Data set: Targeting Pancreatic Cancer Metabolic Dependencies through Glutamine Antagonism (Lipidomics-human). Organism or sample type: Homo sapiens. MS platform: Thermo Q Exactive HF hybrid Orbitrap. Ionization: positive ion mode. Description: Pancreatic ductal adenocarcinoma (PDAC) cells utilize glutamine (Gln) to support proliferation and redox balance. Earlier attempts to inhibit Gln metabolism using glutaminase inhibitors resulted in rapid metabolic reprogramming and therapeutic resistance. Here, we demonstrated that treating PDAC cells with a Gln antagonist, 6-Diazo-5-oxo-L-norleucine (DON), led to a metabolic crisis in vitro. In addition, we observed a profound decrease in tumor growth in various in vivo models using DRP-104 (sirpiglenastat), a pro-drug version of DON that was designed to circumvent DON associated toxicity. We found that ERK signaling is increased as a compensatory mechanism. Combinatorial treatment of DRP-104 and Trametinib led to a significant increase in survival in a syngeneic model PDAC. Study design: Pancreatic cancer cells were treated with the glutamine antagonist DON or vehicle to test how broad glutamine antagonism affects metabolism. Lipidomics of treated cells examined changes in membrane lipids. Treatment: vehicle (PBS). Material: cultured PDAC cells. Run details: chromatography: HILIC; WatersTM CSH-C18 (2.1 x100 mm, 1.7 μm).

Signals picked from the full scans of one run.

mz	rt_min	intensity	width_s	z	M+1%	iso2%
284.3309	7.01	1.8e4	12	-	-	-
189.0736	7.03	2.1e4	7	-	-	-
159.0279	7.05	8.9e4	17	-	-	-
132.0658	7.05	2.1e4	15	-	-	-
260.0696	7.05	1.9e4	15	-	-	-
423.1406	7.05	1.9e4	18	-	-	-
194.0672	7.05	1.8e4	15	-	-	-
148.0605	7.07	7.4e4	17	-	-	-
132.0811	7.09	3.9e4	19	-	-	-
174.0762	7.09	3.7e4	15	-	-	-
86.0608	7.11	1.6e5	27	-	-	-
96.9579	7.11	4.6e4	17	-	-	-
137.9841	7.11	4.1e4	17	-	-	-
178.0863	7.17	5.2e4	37	-	-	-
162.9293	7.17	5.0e4	16	-	-	-
202.9216	7.17	3.8e4	12	-	-	-
122.0715	7.17	1.9e4	43	-	-	-
158.0813	7.20	3.4e4	34	-	-	-
262.1644	7.22	2.5e4	28	-	-	-
188.1284	7.24	3.7e4	22	-	-	-
132.0745	7.27	1.5e5	6	-	-	-
132.1288	7.27	1.1e5	6	-	-	-
251.0678	7.27	3.8e4	13	-	-	-
213.0951	7.27	3.3e4	18	-	-	-
216.0584	7.27	2.8e4	12	-	-	-
269.1071	7.29	2.1e4	6	-	-	-
77.7674	7.31	5.1e4	15	-	-	-
212.0401	7.34	1.0e5	7	-	-	-
212.1520	7.34	1.0e5	7	-	-	-
183.1130	7.34	7.4e4	18	-	-	-
240.2068	7.34	4.8e4	41	-	-	-
126.0664	7.34	4.6e4	31	-	-	-
183.1857	7.34	4.6e4	28	-	-	-
217.0682	7.34	4.1e4	19	-	-	-
195.0878	7.34	2.1e4	31	-	-	-
342.1694	7.36	3.7e4	15	-	-	-
132.0814	7.36	2.8e4	14	-	-	-
121.5140	7.36	2.7e4	7	-	-	-
202.0711	7.36	2.4e4	16	-	-	-
364.1511	7.36	2.2e4	15	-	-	-
